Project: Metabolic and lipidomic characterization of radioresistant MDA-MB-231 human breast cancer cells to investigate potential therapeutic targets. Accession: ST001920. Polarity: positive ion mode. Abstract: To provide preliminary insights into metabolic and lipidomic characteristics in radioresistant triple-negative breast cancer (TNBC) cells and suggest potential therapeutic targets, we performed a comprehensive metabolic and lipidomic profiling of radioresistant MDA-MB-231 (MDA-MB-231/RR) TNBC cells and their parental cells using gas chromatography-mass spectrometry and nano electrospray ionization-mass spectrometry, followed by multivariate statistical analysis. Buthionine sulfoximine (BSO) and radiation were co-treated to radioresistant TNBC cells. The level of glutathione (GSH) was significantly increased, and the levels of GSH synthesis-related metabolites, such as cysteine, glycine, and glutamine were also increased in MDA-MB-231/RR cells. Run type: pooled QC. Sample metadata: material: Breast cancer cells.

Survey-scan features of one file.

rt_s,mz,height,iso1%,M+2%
67,776.3,1.8e4,-,-
67,504.6,1.8e4,-,-
67,707.0,1.8e4,-,-
68,762.7,2.8e4,43,-
68,808.6,2.8e4,70,-
68,734.8,2.5e4,-,-
68,685.0,2.2e4,70,-
68,768.5,3.1e4,52,-
68,817.9,2.8e4,-,-
68,1036.1,2.4e4,-,-
68,744.4,2.1e4,-,-
68,607.3,2.1e4,-,-
68,794.3,2.1e4,-,-
68,730.4,2.1e4,-,-
68,986.3,1.7e4,73,-
68,731.6,1.6e4,-,-
68,532.1,3.3e4,-,-
68,704.2,2.2e4,-,-
68,522.6,2.2e4,-,-
68,707.6,1.7e4,-,-
68,1015.2,1.6e4,-,-
68,1013.7,3.4e4,-,-
68,833.0,2.3e4,-,-
68,703.5,2.3e4,-,-
68,593.1,2.2e4,-,-
68,1015.5,2.1e4,-,-
68,1071.9,1.7e4,-,-
68,1061.9,1.6e4,-,-
68,805.0,2.8e4,-,-
68,598.7,1.8e4,-,-
68,794.0,1.7e4,-,-
68,920.0,1.6e4,-,-
68,608.6,2.8e4,-,-
68,707.5,1.9e4,-,-
68,734.5,3.1e4,-,-
68,835.6,2.0e4,-,-
68,792.6,1.9e4,-,-
68,536.2,1.8e4,-,-
68,1039.4,1.6e4,-,-
68,823.7,2.2e4,-,-
68,616.1,2.1e4,-,-
68,614.7,2.1e4,-,-
68,629.0,1.7e4,-,-
69,759.0,3.4e4,-,-
69,747.6,2.3e4,75,-
69,822.8,2.3e4,-,-
69,1067.3,1.9e4,-,-
69,630.6,1.7e4,-,-
69,504.6,1.6e4,-,-
69,775.1,2.5e4,-,-
69,537.2,2.0e4,-,-
69,633.0,1.8e4,-,-
69,758.3,3.2e4,-,-
69,578.3,2.8e4,-,-
69,625.0,2.5e4,-,-
69,686.0,1.9e4,-,-
69,600.7,1.8e4,-,-
69,774.1,1.7e4,-,-
69,1169.3,1.7e4,-,-
69,816.5,2.7e4,-,-
69,799.8,2.1e4,-,-
69,749.1,1.8e4,-,-
69,896.7,1.8e4,-,-
69,693.2,1.6e4,-,-
69,820.4,2.8e4,54,-
69,577.8,2.7e4,-,-
69,1036.3,2.4e4,-,-
69,585.0,2.4e4,61,-
69,796.3,2.4e4,-,-
69,706.5,2.3e4,-,-
69,825.0,1.8e4,-,-
69,685.0,1.7e4,-,-
69,769.4,1.6e4,-,-
69,606.9,1.6e4,-,-
69,815.1,2.6e4,-,-
69,822.3,2.3e4,-,-
69,607.7,2.0e4,-,-
69,811.7,1.6e4,-,-
69,576.6,3.0e4,-,-
69,789.5,3.0e4,-,-
69,774.6,2.4e4,-,-
69,577.6,2.4e4,-,-
69,1034.2,2.3e4,-,-
69,822.1,1.9e4,-,-
69,811.6,1.9e4,-,-
69,766.4,1.9e4,-,-
69,750.4,1.7e4,-,-
69,1038.0,1.7e4,-,-
69,1034.6,2.4e4,-,-
69,775.2,2.3e4,-,-
69,625.8,2.3e4,-,-
69,1036.5,2.3e4,-,-
69,591.2,1.9e4,-,-
69,640.9,1.9e4,-,-
69,1041.5,1.7e4,-,-
69,677.1,1.6e4,-,-
69,836.6,1.6e4,-,-
70,790.2,2.2e4,-,-
70,704.2,2.2e4,-,-
70,591.0,1.7e4,-,-
70,820.8,2.5e4,-,-
70,1014.5,2.5e4,-,-
70,834.7,2.2e4,-,-
70,782.7,2.2e4,-,-
70,783.9,1.9e4,-,-
70,806.5,1.9e4,-,-
70,773.2,1.8e4,-,-
70,813.2,1.6e4,-,-
70,592.3,2.4e4,-,-
70,895.9,2.9e4,-,-
70,613.0,2.5e4,-,-
70,1088.7,1.8e4,-,-
70,762.9,1.8e4,-,-
70,734.7,3.2e4,-,-
70,820.4,3.2e4,-,-
70,627.3,1.9e4,-,-
70,480.6,1.8e4,-,-
70,986.4,1.8e4,62,-
70,1071.7,1.6e4,-,-
70,816.8,2.8e4,-,-
70,508.8,2.1e4,-,-
70,1037.6,1.9e4,-,-
70,747.5,1.9e4,-,-
70,832.3,1.9e4,-,-
70,522.5,1.9e4,-,-
70,776.7,1.9e4,-,-
70,1044.2,1.7e4,69,-
70,1035.3,2.3e4,-,-
70,814.6,2.2e4,-,-
70,623.5,1.9e4,-,-
70,1039.3,1.8e4,-,-
70,680.1,1.8e4,-,-
70,596.2,1.8e4,-,-
70,768.5,2.5e4,69,-
70,833.3,2.5e4,-,-
70,600.6,1.7e4,61,-
71,721.3,2.6e4,-,-
71,812.6,2.2e4,-,-
71,746.5,3.0e4,-,-
71,1036.8,2.2e4,-,-
71,823.8,1.7e4,-,-
71,686.0,1.7e4,-,-
71,784.3,2.6e4,-,-
71,614.5,2.0e4,-,-
71,744.4,1.9e4,-,-
71,563.6,1.8e4,-,-
71,1008.8,2.3e4,-,-
71,687.1,2.3e4,-,-
71,823.1,2.1e4,-,-
71,809.1,2.0e4,-,-
71,1039.8,1.7e4,-,-
71,732.0,1.6e4,-,-
71,1054.1,1.9e4,-,-
71,719.3,1.7e4,-,-
71,843.0,1.7e4,-,-
71,522.6,1.7e4,-,-
71,785.5,3.1e4,-,-
71,1035.5,2.2e4,-,-
71,598.4,1.9e4,-,-
71,720.8,1.9e4,-,-
71,772.8,1.8e4,-,-
71,808.5,2.5e4,-,-
71,814.9,2.4e4,-,-
71,895.0,2.1e4,-,-
71,1008.2,1.7e4,-,-
71,832.8,2.4e4,-,-
71,707.5,1.8e4,-,-
71,1050.7,1.6e4,-,-
72,718.5,2.5e4,73,-
72,834.9,1.9e4,79,-
72,744.6,1.7e4,-,-
72,584.7,1.7e4,-,-
72,734.4,2.9e4,-,-
72,810.5,2.8e4,-,-
72,1057.8,1.7e4,-,-
72,592.7,2.9e4,-,-
72,799.9,2.9e4,-,-
72,616.8,2.5e4,-,-
72,564.1,2.2e4,-,-
72,615.1,2.1e4,60,-
72,638.8,1.7e4,-,-
72,633.2,1.7e4,-,-
72,598.1,1.7e4,-,-
72,508.8,2.3e4,-,-
72,796.2,2.1e4,-,-
72,776.3,1.9e4,-,-
72,563.4,2.9e4,-,-
72,762.1,2.4e4,-,-
72,612.4,2.2e4,-,-
72,766.4,2.1e4,48,-
72,1038.8,1.6e4,-,-
72,684.9,1.6e4,-,-
72,799.0,2.1e4,-,-
72,797.7,1.9e4,-,-
72,623.8,1.6e4,-,-
72,676.6,1.6e4,-,-
72,612.1,1.9e4,-,-
72,774.7,2.4e4,-,-
72,823.4,2.3e4,-,-
72,811.3,1.9e4,-,-
72,794.5,1.7e4,-,-
72,583.0,1.7e4,-,-
73,943.7,2.6e4,-,-
73,593.6,2.5e4,-,-
73,592.5,2.2e4,-,-
73,733.1,2.0e4,-,-
73,719.5,1.9e4,-,-
73,809.4,1.8e4,-,-
73,809.4,1.7e4,-,-
73,687.4,1.7e4,-,-
73,791.0,2.7e4,-,-
73,790.2,2.7e4,-,-
73,986.0,2.0e4,-,-
73,1033.7,1.9e4,-,-
73,1037.6,1.8e4,-,-
73,848.2,1.6e4,-,-
73,703.7,2.4e4,-,-
73,895.4,2.3e4,-,-
73,623.3,1.8e4,-,-
73,747.4,1.7e4,-,-
73,746.7,3.3e4,-,-
73,816.6,2.8e4,-,-
73,508.6,2.5e4,45,-
73,795.7,2.1e4,78,-
73,704.4,2.1e4,55,-
73,704.5,2.0e4,57,-
73,1041.7,2.0e4,-,-
73,985.0,1.9e4,-,-
73,795.5,1.8e4,-,-
73,827.8,1.8e4,-,-
73,609.0,2.9e4,-,-
73,578.1,2.9e4,-,-
73,798.7,2.4e4,-,-
73,608.0,2.2e4,-,-
73,835.1,1.9e4,62,-
73,750.4,1.8e4,-,-
73,622.8,1.6e4,-,-
73,817.8,2.4e4,-,-
73,986.4,2.2e4,-,-
73,792.1,1.8e4,-,-
73,735.4,1.7e4,-,-
73,769.4,1.6e4,-,-
73,686.8,1.6e4,-,-
73,782.6,3.3e4,71,-
73,820.4,2.8e4,-,-
73,579.1,2.7e4,-,-
73,823.0,2.1e4,-,-
73,811.6,2.0e4,82,-
73,790.7,1.7e4,-,-
73,522.1,1.7e4,-,-
73,706.8,1.7e4,-,-
73,533.2,1.7e4,-,-
73,1043.5,1.6e4,-,-
73,759.1,3.4e4,-,-
73,815.8,2.8e4,-,-
73,641.4,1.9e4,-,-
73,616.9,1.8e4,-,-
73,598.5,1.7e4,-,-
73,642.1,1.6e4,-,-
74,817.1,3.3e4,-,-
74,797.9,2.5e4,-,-
74,797.4,2.1e4,-,-
74,1168.2,2.1e4,-,-
74,1032.8,1.7e4,-,-
74,608.8,3.2e4,-,-
74,806.4,2.1e4,-,-
74,611.8,2.1e4,-,-
74,774.9,2.0e4,-,-
74,564.3,2.0e4,-,-
74,777.3,1.9e4,57,-
74,1043.1,1.7e4,-,-
74,676.8,1.7e4,-,-
74,580.6,1.7e4,-,-
74,843.6,1.6e4,-,-
74,820.4,2.7e4,-,-
74,896.2,2.6e4,-,-
74,626.9,2.1e4,-,-
74,825.5,1.9e4,-,-
74,625.2,1.8e4,-,-
74,826.5,1.7e4,-,-
74,813.5,1.7e4,-,-
74,562.6,1.6e4,-,-
74,596.7,1.8e4,-,-
74,810.6,2.3e4,-,-
74,822.6,2.2e4,-,-
74,583.1,1.6e4,-,-
74,1009.8,2.7e4,-,-
74,1029.9,2.3e4,-,-
74,832.7,2.1e4,-,-
74,615.0,2.1e4,-,-
74,1040.4,1.7e4,-,-
74,1042.0,1.6e4,-,-
74,1032.5,1.6e4,-,-
74,807.4,1.6e4,-,-
74,1036.0,2.6e4,-,-
74,833.2,2.0e4,-,-
74,896.7,1.9e4,-,-
74,748.5,1.8e4,-,-
74,1008.2,1.8e4,-,-
75,608.2,2.6e4,-,-
75,832.7,2.4e4,-,-
75,792.4,1.8e4,71,-
75,623.0,1.8e4,-,-
75,610.2,3.1e4,-,-
75,578.7,2.8e4,-,-
75,821.6,1.8e4,-,-
75,610.0,3.3e4,-,-
75,592.8,3.2e4,-,-
75,706.5,2.6e4,-,-
75,834.7,2.5e4,-,-
75,824.8,2.4e4,-,-
75,1036.5,2.4e4,-,-
75,783.9,2.3e4,-,-
75,795.8,2.1e4,-,-
75,776.6,1.9e4,-,-
75,504.5,1.8e4,-,-
75,1037.8,1.8e4,-,-
75,706.4,2.0e4,-,-
75,537.2,1.9e4,-,-
75,586.2,1.7e4,-,-
75,1083.3,1.6e4,-,-
75,794.3,1.6e4,-,-
75,790.2,2.5e4,-,-
75,1033.4,2.1e4,-,-
75,806.0,2.0e4,72,-
75,508.7,1.9e4,-,-
75,772.6,1.8e4,-,-
75,630.7,1.7e4,62,-
75,670.8,1.6e4,-,-
75,565.1,1.6e4,-,-
75,759.9,3.2e4,-,-
75,812.4,1.6e4,-,-
75,1028.4,1.6e4,-,-
75,563.3,3.3e4,-,-
75,817.2,2.7e4,-,-
75,585.2,2.2e4,-,-
75,783.4,2.1e4,-,-
75,670.6,1.6e4,-,-
75,746.5,3.4e4,-,-
75,762.4,2.7e4,-,-
75,797.4,1.9e4,-,-
75,537.1,1.8e4,-,-
75,1043.0,1.8e4,-,-
76,808.5,2.3e4,-,-
76,778.4,2.1e4,-,-
76,821.4,1.9e4,-,-
76,747.1,1.8e4,-,-
76,836.0,1.8e4,-,-
76,799.8,2.9e4,-,-
76,624.7,2.0e4,-,-
76,984.9,2.0e4,-,-
76,823.5,1.9e4,-,-
76,562.5,1.9e4,-,-
76,564.2,2.8e4,-,-
76,747.6,2.5e4,-,-
76,1035.1,2.4e4,-,-
76,687.1,2.1e4,70,-
76,720.0,1.9e4,-,-
76,596.3,1.8e4,-,-
76,622.9,1.8e4,-,-
76,792.4,1.7e4,-,-
76,824.7,2.4e4,-,-
76,813.3,1.9e4,-,-
76,504.6,1.7e4,-,-
76,615.8,1.7e4,-,-
76,791.4,1.7e4,-,-
76,785.0,3.4e4,-,-
76,810.8,2.3e4,-,-
76,590.5,2.0e4,-,-
76,840.9,1.9e4,-,-
76,1014.3,3.4e4,40,-
76,609.1,2.9e4,-,-
76,800.0,2.5e4,-,-
76,733.8,2.3e4,-,-
76,834.1,1.8e4,-,-
76,686.3,1.6e4,-,-
76,895.6,2.5e4,-,-
76,811.4,2.4e4,-,-
76,683.9,2.1e4,-,-
76,1169.3,2.0e4,-,-
76,1019.0,1.8e4,-,-
76,842.1,1.6e4,77,-
76,1168.7,1.6e4,-,-
76,579.2,2.6e4,-,-
76,626.0,1.8e4,-,-
76,735.3,1.8e4,-,-
76,792.0,1.8e4,-,-
76,1088.0,1.8e4,-,-
76,986.6,1.7e4,68,-
76,596.7,1.7e4,-,-
76,640.1,1.7e4,-,-
76,480.7,1.6e4,-,-
76,1008.6,2.6e4,-,-
76,822.1,2.5e4,-,-
76,595.9,2.4e4,-,-
76,685.0,1.9e4,-,-
76,754.5,1.9e4,-,-
76,625.9,1.8e4,-,-
76,826.1,1.8e4,-,-
77,746.6,2.3e4,-,-
